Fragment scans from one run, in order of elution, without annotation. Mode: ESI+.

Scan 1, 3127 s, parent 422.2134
#mass Intensity
420.010 1.00
414.665 0.15
406.163 0.11
405.031 0.66
404.043 0.30
402.945 0.53
402.073 0.07
392.259 0.05
387.080 0.13
385.769 0.06
384.986 0.07
381.290 0.04
377.126 0.09
375.995 0.17
374.745 0.20
363.085 0.23
361.883 0.09
361.109 0.07
353.067 0.09
338.181 0.04
335.140 0.05
243.066 0.05
241.178 0.05
239.062 0.34
234.841 0.13
149.028 0.05
127.145 0.05
86.027 0.23

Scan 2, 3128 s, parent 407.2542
#mass Intensity
362.166 0.04
361.173 0.26
360.122 1.00

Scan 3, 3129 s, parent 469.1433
#mass Intensity
467.038 0.29
458.820 0.32
453.018 0.18
452.053 0.17
451.060 0.54
449.902 0.22
448.894 0.18
434.018 0.03
433.014 0.10
431.860 0.05
430.817 0.25
425.200 0.04
424.082 0.03
422.933 0.10
421.972 0.14
420.853 0.03
409.007 0.05
406.946 0.06
398.381 0.04
385.144 0.18
384.004 1.00
338.261 0.06
283.137 0.08
255.048 0.04
251.012 0.15
250.023 0.03
249.037 0.13
235.026 0.04

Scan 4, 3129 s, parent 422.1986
#mass Intensity
420.089 1.00
406.121 0.07
405.126 0.53
404.107 0.25
403.052 0.53
402.037 0.11
387.054 0.09
386.134 0.05
384.999 0.17
378.007 0.05
376.835 0.09
376.081 0.11
374.971 0.19
374.016 0.04
364.033 0.05
362.989 0.19
362.123 0.06
361.184 0.10
353.047 0.05
348.876 0.04
341.253 0.05
333.213 0.04
326.980 0.04
239.166 0.32
235.084 0.05
226.951 0.06
209.034 0.04
127.136 0.05

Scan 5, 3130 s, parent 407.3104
#mass Intensity
389.041 0.02
362.182 0.03
361.198 0.26
360.130 1.00

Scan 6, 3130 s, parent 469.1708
#mass Intensity
467.071 0.38
459.322 0.08
458.551 0.24
453.155 0.11
452.236 0.21
451.062 0.50
450.058 0.12
449.029 0.19
434.088 0.04
432.914 0.10
431.865 0.09
430.868 0.20
424.725 0.05
423.915 0.05
422.961 0.12
422.120 0.14
420.853 0.06
408.934 0.07
407.168 0.06
396.176 0.04
385.056 0.19
383.937 1.00
339.066 0.05
338.223 0.06
283.015 0.07
250.949 0.20
249.994 0.05
249.080 0.20

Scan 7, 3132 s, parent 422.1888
#mass Intensity
420.003 1.00
415.224 0.09
411.311 0.04
405.002 0.51
403.936 0.21
402.961 0.31
402.032 0.07
386.986 0.08
386.048 0.06
384.993 0.16
378.125 0.04
376.979 0.08
376.177 0.22
374.853 0.05
373.757 0.04
366.748 0.04
362.960 0.10
362.215 0.09
360.872 0.10
353.047 0.11
337.085 0.07
336.103 0.04
275.796 0.06
274.940 0.06
241.765 0.08
239.088 0.26
171.216 0.06
86.116 0.21

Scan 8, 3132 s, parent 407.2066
#mass Intensity
407.207 0.04
362.247 0.03
361.237 0.24
360.175 1.00

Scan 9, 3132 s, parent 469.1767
#mass Intensity
466.981 0.45
461.003 0.09
459.795 0.16
458.657 0.34
452.999 0.16
452.059 0.24
451.072 0.73
450.007 0.13
449.049 0.27
434.924 0.04
433.016 0.12
431.907 0.06
430.784 0.29
424.811 0.06
422.968 0.12
422.048 0.15
420.853 0.08
412.915 0.04
410.023 0.05
408.960 0.04
406.945 0.07
385.072 0.27
384.029 1.00
339.214 0.05
338.109 0.07
283.123 0.04
251.013 0.15
249.037 0.19

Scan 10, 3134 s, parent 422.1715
#mass Intensity
419.972 1.00
415.207 0.06
414.416 0.16
412.399 0.07
405.141 0.86
404.005 0.45
403.029 0.50
402.424 0.19
387.124 0.14
384.896 0.17
378.054 0.09
377.056 0.08
375.981 0.26
374.722 0.28
367.188 0.08
362.992 0.29
361.823 0.11
360.753 0.16
354.916 0.06
352.955 0.07
309.007 0.07
293.198 0.07
239.058 0.52
208.943 0.06
168.033 0.07
149.007 0.06
127.156 0.08
86.069 0.29

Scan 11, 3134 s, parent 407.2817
#mass Intensity
388.924 0.03
362.177 0.03
361.221 0.27
360.176 1.00

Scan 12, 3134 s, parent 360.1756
#mass Intensity
360.173 1.00
358.136 0.01
345.007 0.03
342.873 0.21
314.865 0.10
304.190 0.01
300.789 0.02
230.126 0.04

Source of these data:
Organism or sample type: Natronocalculus amylovorans
Instrument: LTQ XL
Material: archaeal biomass lipid extract
Setting: hypersaline lake isolate
Data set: Lipidome of archaea From Hypersaline Lakes2
